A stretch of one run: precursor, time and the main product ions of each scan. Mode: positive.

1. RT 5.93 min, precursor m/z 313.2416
{"mass": [149.059,137.149,137.120,295.261,296.280,234.004,169.120,109.106,181.128,279.221,253.212,219.210,264.153,237.221,297.088,205.201,297.177,165.134,209.115,121.109,193.153,252.192,296.334,261.224,129.061,247.187,293.199,160.087], "abundance": [100,49,47,44,44,42,36,31,30,30,29,28,28,28,28,27,26,26,25,24,22,22,20,19,18,18,13,11]}

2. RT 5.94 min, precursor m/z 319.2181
{"mass": [273.189,151.104,274.188,301.226,89.064,245.195,133.089,114.132,85.101,147.107,97.116,123.037,257.233,230.262,229.185,241.239,274.215,299.324,117.051,139.112,289.362,275.163,107.096,175.119,287.201,195.131,173.095,189.157], "abundance": [100,77,45,43,38,26,23,22,22,22,21,21,18,17,17,17,16,16,15,15,15,14,14,14,13,13,13,12]}

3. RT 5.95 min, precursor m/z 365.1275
{"mass": [365.132,192.136,97.111,187.090,99.038,89.063,345.194,111.081,249.128,237.072,300.213,221.161,335.173,239.174,123.086,205.125,363.352,278.191,159.116,345.277,289.141,243.202,227.158,363.221,278.106,284.233,195.133,347.263], "abundance": [100,4,3,3,3,3,3,3,3,3,3,3,3,3,2,2,2,2,2,2,2,2,2,2,2,2,2,1]}

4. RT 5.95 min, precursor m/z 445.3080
{"mass": [363.324,364.328,443.213,125.096,293.185,258.179,175.111,257.245,443.331,154.106,147.098,317.069,434.276,169.212,281.230,429.345,257.218,268.245,326.165,89.054,135.087,125.064,364.373,177.154,385.249,231.052,260.146,329.265], "abundance": [100,46,41,20,20,19,17,17,17,16,16,15,15,15,15,14,13,13,13,13,13,12,12,12,12,12,12,12]}

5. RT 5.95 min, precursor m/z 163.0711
{"mass": [163.073,105.031,106.033,93.069], "abundance": [100,17,3,2]}

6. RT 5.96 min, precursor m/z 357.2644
{"mass": [357.263,163.077,339.271,187.098,279.243,143.096,265.260,337.257,321.268,107.076,133.070,355.216,205.129,331.299,137.100,241.195,339.220,145.110,196.092,223.170,341.260,133.086,343.165,151.075,181.117,313.239,151.104,165.105], "abundance": [100,21,16,12,12,10,10,9,9,8,8,8,8,8,8,7,7,7,7,7,7,6,6,6,6,6,5,4]}

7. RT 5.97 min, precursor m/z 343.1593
{"mass": [163.078,105.034,164.082], "abundance": [100,17,12]}

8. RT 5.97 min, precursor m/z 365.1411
{"mass": [195.136,363.310,133.082,330.234,109.096,169.210,347.242,329.269,363.210,89.054,153.080,135.080,223.049,363.348,85.091,195.110,289.201,334.271,337.333,189.163,279.166,155.115,305.252,345.227,107.080,177.123,179.162,290.191], "abundance": [100,61,51,48,43,43,42,41,39,36,33,30,30,30,29,26,26,25,25,25,25,24,23,23,22,22,21,21]}

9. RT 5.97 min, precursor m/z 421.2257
{"mass": [341.276,385.284,273.261,184.075,215.148,177.127,230.118,229.216,117.089,396.288,123.091,277.227,91.065,89.057,93.068,255.145,195.127,125.089,404.282,405.290,187.115,383.325,403.329,149.128,403.257,335.278,193.112,305.227], "abundance": [100,37,34,32,28,27,26,25,25,25,25,25,24,23,23,22,21,21,20,20,20,20,20,19,19,18,18,18]}

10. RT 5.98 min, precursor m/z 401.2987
{"mass": [296.303,297.302,399.373,319.286,237.191,399.324,320.287,251.195,149.143,249.137,292.223,385.270,155.114,189.179,299.234,320.337,217.052,321.204,177.128,399.280,298.302,257.155,93.082,151.103,163.079,187.171,133.093,233.122], "abundance": [100,37,28,18,17,17,13,12,11,11,11,11,11,10,10,10,10,10,9,9,8,8,8,8,8,8,8,8]}

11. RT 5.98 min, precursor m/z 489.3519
{"mass": [487.235,201.179,147.120,487.373,487.336,406.254,469.334,471.314,349.295,110.097,313.291,227.131,218.225,287.155,264.010,98.988,435.350,470.237,277.184,473.324,442.183,189.171,221.135,314.316,183.114,238.173,367.281,401.156], "abundance": [100,76,75,71,65,53,52,49,42,38,38,37,37,37,36,36,36,36,35,35,34,34,34,34,33,33,33,33]}

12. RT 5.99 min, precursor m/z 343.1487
{"mass": [163.077,164.081,105.035], "abundance": [100,13,11]}

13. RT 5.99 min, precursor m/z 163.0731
{"mass": [163.077,105.037], "abundance": [100,26]}

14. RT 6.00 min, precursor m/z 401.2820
{"mass": [163.076,296.304,399.356,105.033,222.201,155.109,189.140,171.156,117.088,123.117,219.131,240.190,359.162,336.249,399.280,161.094,164.076,232.114,258.174,139.111,183.111,293.206,297.307,387.209,293.144,342.238,343.235,383.270], "abundance": [100,65,22,19,16,15,14,14,13,12,11,11,11,11,10,10,10,10,9,9,8,8,8,8,7,7,7,6]}

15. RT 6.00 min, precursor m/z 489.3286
{"mass": [487.303,487.241,487.344,487.403,215.177,95.096,119.088,287.191,207.149,215.136,427.326,471.325,251.137,164.062,161.129,107.081,408.305,177.148,187.097,455.347,189.165,238.168,283.097,301.231,365.312,191.130,205.158,262.154], "abundance": [100,94,75,63,63,61,53,50,49,48,45,45,44,43,43,41,41,41,41,41,40,40,40,39,39,39,39,39]}

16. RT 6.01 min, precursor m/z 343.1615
{"mass": [163.074,164.080,105.042], "abundance": [100,12,10]}

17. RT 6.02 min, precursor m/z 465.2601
{"mass": [385.300,386.305,385.361,161.096,387.324,293.211,195.139,151.116,255.139], "abundance": [100,14,10,3,3,2,2,2,2]}

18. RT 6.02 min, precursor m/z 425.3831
{"mass": [322.316,323.320,425.386,379.184,324.323,423.342,85.101,121.105,201.174,219.186,123.074,191.113,251.206,273.179,396.324], "abundance": [100,21,18,6,6,3,3,3,2,2,2,2,2,2,2]}

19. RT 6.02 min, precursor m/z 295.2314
{"mass": [295.230,277.224,278.240,293.207,99.049,205.188,238.220,191.151,223.137,249.153,279.240,237.219,211.156,241.224,100.088,181.130,236.182,279.181,107.089,259.205,160.094,183.144,255.234,147.124,276.205,157.100,99.081,185.159], "abundance": [100,76,32,22,20,17,16,16,15,15,15,14,14,14,13,13,13,13,12,12,11,11,10,10,10,10,9,9]}

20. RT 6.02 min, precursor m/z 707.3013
{"mass": [365.167,107.086,353.228,434.184,705.389,379.268,327.315,473.295,350.235,113.128,337.091,169.094,184.078,349.270,439.347,166.106,331.230,189.141,508.163,349.229,383.269,673.363,367.162,125.101,429.355,178.135,235.183,319.258], "abundance": [100,80,42,36,36,34,33,32,31,31,30,28,27,26,26,25,25,25,25,24,23,23,23,23,23,22,22,22]}

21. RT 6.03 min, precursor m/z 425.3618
{"mass": [322.316,323.322,323.285,423.227,175.137,209.144,322.226,108.098,361.178,239.186,226.157,379.181,283.170,387.295,123.097,195.121,308.215,105.084,221.133,109.074,189.101,75.090,407.331,171.121,348.226,113.099,259.092,290.244], "abundance": [100,18,14,6,6,6,6,5,5,5,5,5,5,5,4,4,4,4,4,4,4,4,4,4,4,4,4,4]}

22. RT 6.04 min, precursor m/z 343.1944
{"mass": [163.079,105.039,307.284,325.257,177.165,241.276,240.225,246.229,145.127,167.172,305.217,277.192,327.234,249.203,113.114,341.262,297.209,99.090,164.097,309.241,182.132,221.199,125.063,185.155,207.142,240.258,298.173,217.147], "abundance": [100,26,14,14,14,14,13,12,12,11,11,10,10,10,9,9,9,9,9,8,8,7,7,7,7,6,6,6]}

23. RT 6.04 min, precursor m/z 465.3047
{"mass": [385.298,386.298,307.267,386.351,109.061,465.301,163.179,253.151,279.234,124.079,448.359,463.337,265.139,364.312,183.106,350.303,175.148,249.182,447.358,121.099,422.313,225.120,331.199,379.177,227.200,248.131,279.185,446.312], "abundance": [100,25,10,10,10,9,8,8,7,6,6,6,6,6,6,6,5,5,5,5,5,5,5,5,5,5,4,4]}

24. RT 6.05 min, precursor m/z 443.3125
{"mass": [363.325,364.319,195.132,333.110,231.188,423.300,213.091,124.086,343.241,184.098,229.133,395.168,183.097,109.106,125.097,231.143,402.269,436.188,301.219,147.110,165.132,258.240,425.360,89.063,170.191,407.317,304.283,95.078], "abundance": [100,53,20,18,17,16,15,14,14,14,13,13,13,12,12,12,12,12,11,11,11,11,10,10,10,10,10,9]}

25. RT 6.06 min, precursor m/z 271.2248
{"mass": [109.102,235.202,207.213,237.216,127.113,254.227,217.195,171.135,255.242,95.089,253.216,207.180,208.223,225.238,150.130,111.123,155.173,169.126,197.152,82.072,153.132,193.088,252.217,155.146,175.148,199.178,141.109,248.225], "abundance": [100,91,70,66,48,41,40,38,34,31,29,28,28,28,27,26,24,22,21,19,19,19,19,18,18,18,18,16]}

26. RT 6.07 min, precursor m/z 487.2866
{"mass": [407.338,239.150,133.086,408.339,469.342,89.060,485.327,177.112,257.257,471.334,151.099,121.039,291.156,409.353,91.057,319.281,216.130,240.148,93.069,174.133,111.121,302.285,452.352,193.090,203.116,415.295,143.107,199.097], "abundance": [100,26,24,20,13,10,10,8,7,6,6,5,5,5,5,5,5,4,4,4,4,4,4,4,4,4,4,4]}

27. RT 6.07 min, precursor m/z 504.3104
{"mass": [407.339,424.364,239.152,213.225,231.127,408.350,504.312,425.376,184.078,174.138,181.087,501.334,469.350,123.077,459.386,387.261,127.110,125.093,263.196,324.169,109.062,134.083,377.083,465.215,161.060,267.156,187.143,107.082], "abundance": [100,63,42,23,23,21,21,18,17,17,17,17,16,16,16,15,15,15,14,14,14,14,13,13,13,13,12,12]}

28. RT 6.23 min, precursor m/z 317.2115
{"mass": [117.063,197.135,277.114,119.082,290.223,256.220,257.214,149.055,215.173,235.213,247.186,93.076,297.223,315.220,258.161,301.203], "abundance": [100,100,97,95,86,70,69,66,65,64,62,61,58,56,51,39]}

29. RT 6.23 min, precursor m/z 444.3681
{"mass": [163.081,363.278,145.047,168.150,85.031,148.116,357.255,115.081,171.099,236.165,285.185,168.090,103.033,196.114,213.128,409.275,385.243,426.836,215.138,349.219,131.084,342.228,389.274,287.157,229.197,243.141,207.092,298.254], "abundance": [100,75,61,59,53,52,52,51,51,48,48,47,45,45,45,44,44,44,43,43,42,42,41,40,39,38,34,34]}

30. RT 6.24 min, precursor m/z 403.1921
{"mass": [163.074,105.033,401.337,361.175,164.075,401.359,259.234,324.201,171.095,195.115,221.129,251.213,206.142,163.142,147.110,311.245,137.087,173.117,397.127,149.134,343.150,85.067,307.203,159.102,93.068,255.163,281.187,365.132], "abundance": [100,22,20,14,13,13,13,13,11,11,11,10,9,9,9,8,8,8,7,7,7,7,7,7,7,7,6,6]}

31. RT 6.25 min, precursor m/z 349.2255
{"mass": [349.230,95.090,318.174,135.122,153.074,89.055,347.338,107.082,219.214,233.209,222.096,183.076,153.125,270.269,302.148,235.117,145.078,347.216,161.104,336.096], "abundance": [100,13,11,9,8,8,8,7,7,7,6,5,5,5,5,5,4,3,3,3]}

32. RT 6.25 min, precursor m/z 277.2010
{"mass": [161.126,243.216,109.097,173.131,91.047,93.071,159.132,133.096,179.135,117.072,106.067,179.101,259.210,233.236,241.189,95.083,175.145,121.107,261.212,129.067,185.130,207.137,135.082], "abundance": [100,92,88,80,71,66,65,64,62,59,58,55,54,53,51,49,46,44,43,42,41,30,21]}

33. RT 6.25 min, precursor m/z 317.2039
{"mass": [149.061,219.208,208.085,283.222,219.192,95.086,150.071,162.137,225.165,277.206,257.217,301.238,217.119,235.195,178.137,297.239,299.270], "abundance": [100,47,44,42,38,37,33,31,28,28,28,27,25,22,21,16,15]}

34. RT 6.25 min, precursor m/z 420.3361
{"mass": [420.341,104.066,375.281,291.203,251.119,361.198,283.145,209.055,418.265,118.048,227.194,282.236,118.076,174.094,165.154,387.295,111.075,125.091,417.248,183.107,175.147,403.276,273.091,223.116,315.194,125.052,221.114,233.151], "abundance": [100,16,6,5,5,4,4,4,4,4,4,4,4,4,4,3,3,3,3,3,3,3,3,3,3,3,3,3]}

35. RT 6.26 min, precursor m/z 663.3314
{"mass": [661.420,661.370,583.455,349.242,365.141,133.084,147.085,291.234,317.216,127.145,291.219,417.270,113.059,247.213,315.194,293.229,385.213,185.115,195.093,336.235,598.381,89.061,660.428,233.201,543.405,585.363,107.085,337.114], "abundance": [100,91,88,79,55,53,47,41,40,37,35,35,33,32,32,31,31,31,30,30,30,29,29,28,28,28,28,27]}

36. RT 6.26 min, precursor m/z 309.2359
{"mass": [307.224,277.228,97.090,99.084,163.146,209.161,185.125,135.075,177.115,155.108,292.185,307.170,275.215,175.155,245.144,293.225,307.144,279.208,221.193,261.206,203.121,171.106,279.243], "abundance": [100,64,27,26,26,26,25,20,20,19,18,17,16,16,15,15,14,12,11,8,7,6,5]}

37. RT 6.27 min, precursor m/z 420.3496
{"mass": [104.069,227.191,159.079,402.291,121.092,175.152,297.263,251.123,338.254,403.267,111.037,183.177,391.173,415.939,167.099,383.281,180.098,352.195,99.107,289.175,228.227,367.265,100.047,397.175,256.227,299.075,385.249,385.304], "abundance": [100,22,13,12,12,11,11,10,10,10,9,9,9,9,8,8,8,8,8,8,8,8,7,7,7,7,7,7]}

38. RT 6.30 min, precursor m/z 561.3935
{"mass": [561.398,559.363,559.325,291.184,293.212,258.163,177.111,221.154,288.160,212.137,376.224,323.257,311.200,499.358,343.221,199.092,395.218,503.309,113.057,126.098,527.385,125.060,133.098,227.190,175.095,193.149,361.188,389.273], "abundance": [100,10,9,6,5,5,5,5,5,4,4,4,4,4,4,4,4,4,4,3,3,3,3,3,3,3,3,3]}

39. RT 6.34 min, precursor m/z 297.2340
{"mass": [279.232,279.194,95.088,280.238,113.095,173.136,280.210,137.143,281.247,151.110,295.237,123.122,243.196,141.089,251.252,233.226,93.065,209.152,238.232,161.146,97.104,131.084,137.072,261.239,161.126,277.222,223.163,179.127], "abundance": [100,31,18,18,14,13,13,9,9,8,8,7,7,7,7,6,5,5,5,5,5,5,5,5,5,5,4,4]}

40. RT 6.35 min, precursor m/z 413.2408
{"mass": [333.259,333.290,355.196,97.092,167.151,313.244,239.189,356.195,393.126,299.171,411.370,119.065,395.349,279.189,231.107,394.278,211.137,334.297,353.287,271.107,372.988,163.094,295.242,411.088,165.127,245.149,356.226,237.001], "abundance": [100,70,46,46,36,36,29,29,29,29,28,27,26,25,25,25,24,24,23,23,22,21,21,21,21,21,21,20]}

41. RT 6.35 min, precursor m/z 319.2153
{"mass": [319.214,303.247,129.084,299.293,151.078,170.187,151.112,303.198,189.153,301.224,219.158,166.056,234.119,277.123,183.176,253.281,285.208,99.071,201.136,317.174,279.229,302.180,261.119,181.142,195.150,302.218,301.087,275.171], "abundance": [100,13,9,7,7,7,7,7,7,7,6,6,6,6,5,5,5,5,5,5,5,5,4,4,4,4,3,3]}

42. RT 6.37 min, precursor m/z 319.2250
{"mass": [319.222,303.217,257.149,171.113,201.143,317.199,221.157,141.139,160.060,243.151,109.104,247.203,301.217,205.152,317.265,119.082,278.088,95.084,255.175,155.068,89.054,183.125,257.893,267.188,317.295], "abundance": [100,21,17,14,12,11,11,11,11,11,10,10,10,10,10,10,10,9,7,7,7,7,6,5,5]}

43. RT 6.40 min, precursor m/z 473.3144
{"mass": [471.245,354.323,125.091,470.369,376.219,361.268,439.321,191.132,137.134,111.066,161.095,249.165,265.127,93.067,239.155,165.080,454.324,137.060,251.154,348.191,95.086,175.122,261.180,176.022,196.102,457.322,271.183,127.140], "abundance": [100,99,94,77,74,66,61,61,60,59,58,58,54,53,53,51,51,50,50,50,47,47,47,47,47,47,45,45]}

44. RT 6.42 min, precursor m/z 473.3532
{"mass": [471.343,471.388,377.321,187.147,193.120,357.211,237.162,470.378,296.251,353.228,271.237,183.107,453.350,309.208,325.294,422.343,455.313,133.098,153.126,182.187,422.243,105.070,187.112,184.083,329.188,333.238,435.305,157.100], "abundance": [100,85,84,73,69,69,67,65,61,61,59,56,55,54,54,54,52,51,51,49,48,47,47,46,46,46,46,44]}

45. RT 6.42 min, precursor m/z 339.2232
{"mass": [337.107,207.138,95.089,295.225,113.139,109.107,337.241,291.199,97.103,198.228,277.228,309.259,85.102,201.149,95.048,166.164,293.213,296.299,323.284,337.284,161.016,252.171,305.211,163.107,142.982,281.219,179.112], "abundance": [100,29,26,26,24,22,20,20,19,17,16,16,15,15,15,14,14,13,12,11,10,10,10,10,7,7,5]}

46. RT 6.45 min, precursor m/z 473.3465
{"mass": [473.341,107.085,133.090,124.078,471.303,425.327,130.079,471.353,156.118,199.181,377.368,113.124,111.122,89.059,394.299,377.277,155.152,153.120,235.178,273.192,368.339,89.068,163.152,135.121,441.316,181.146,223.191,251.197], "abundance": [100,17,14,13,13,13,12,12,11,11,11,11,11,10,10,10,10,9,9,9,9,9,9,8,8,8,7,7]}

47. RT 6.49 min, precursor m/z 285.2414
{"mass": [217.208,265.259,161.083,267.244,266.257,231.206,247.247,143.110,248.270,248.199,221.165,107.084,236.212,121.100,211.217,251.215,109.076,283.175,139.086,207.213,149.111,266.211,124.117,209.180,235.208,153.171,261.256,125.129], "abundance": [100,95,90,89,87,84,82,78,78,77,75,74,72,70,64,62,61,61,60,58,56,56,55,55,54,53,53,52]}

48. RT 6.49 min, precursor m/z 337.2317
{"mass": [291.198,292.229,191.143,215.100,223.191,291.165,159.137,107.096,254.171,179.117,292.196,320.265,335.199,293.249,335.246,205.149,151.054,309.232,321.191,168.118,293.182], "abundance": [100,99,97,96,88,88,87,85,81,72,68,68,67,65,64,56,55,48,47,44,16]}

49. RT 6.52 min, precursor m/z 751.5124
{"mass": [119.087,749.421,749.454,749.481,195.114,453.335,747.627,748.462,232.224,747.571,305.188,352.269,239.115,269.172,313.170,339.276,407.240,707.490,305.252,94.080,211.122,435.245,321.216,395.290,623.350,138.100,680.452,208.132], "abundance": [100,96,80,80,79,74,71,65,64,62,59,57,56,56,56,56,55,54,53,50,48,48,47,47,47,46,46,45]}

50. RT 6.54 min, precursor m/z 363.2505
{"mass": [363.249,285.239,195.123,303.252,223.122,361.226,176.145,199.024,205.078,288.128,298.137,249.156,277.208,128.113,171.115,324.898,207.166,277.178,353.197,191.152,231.063,231.173,232.080,299.252,283.257,230.152,281.231,347.285], "abundance": [100,3,2,2,1,1,1,1,1,1,1,1,1,1,1,1,1,1,1,1,1,1,1,1,1,1,1,1]}

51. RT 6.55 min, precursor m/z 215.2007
{"mass": [97.058,95.079,137.123,103.074,97.096,177.158,199.141,199.806,167.062], "abundance": [100,64,62,58,47,43,39,15,13]}

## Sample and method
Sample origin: Homo sapiens
Acquired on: maXis
Preparation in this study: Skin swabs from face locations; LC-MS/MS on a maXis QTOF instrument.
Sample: material: facial skin swab; time: day 1, 4 hours after first use; treatment: Colgate facial cleanser
Title: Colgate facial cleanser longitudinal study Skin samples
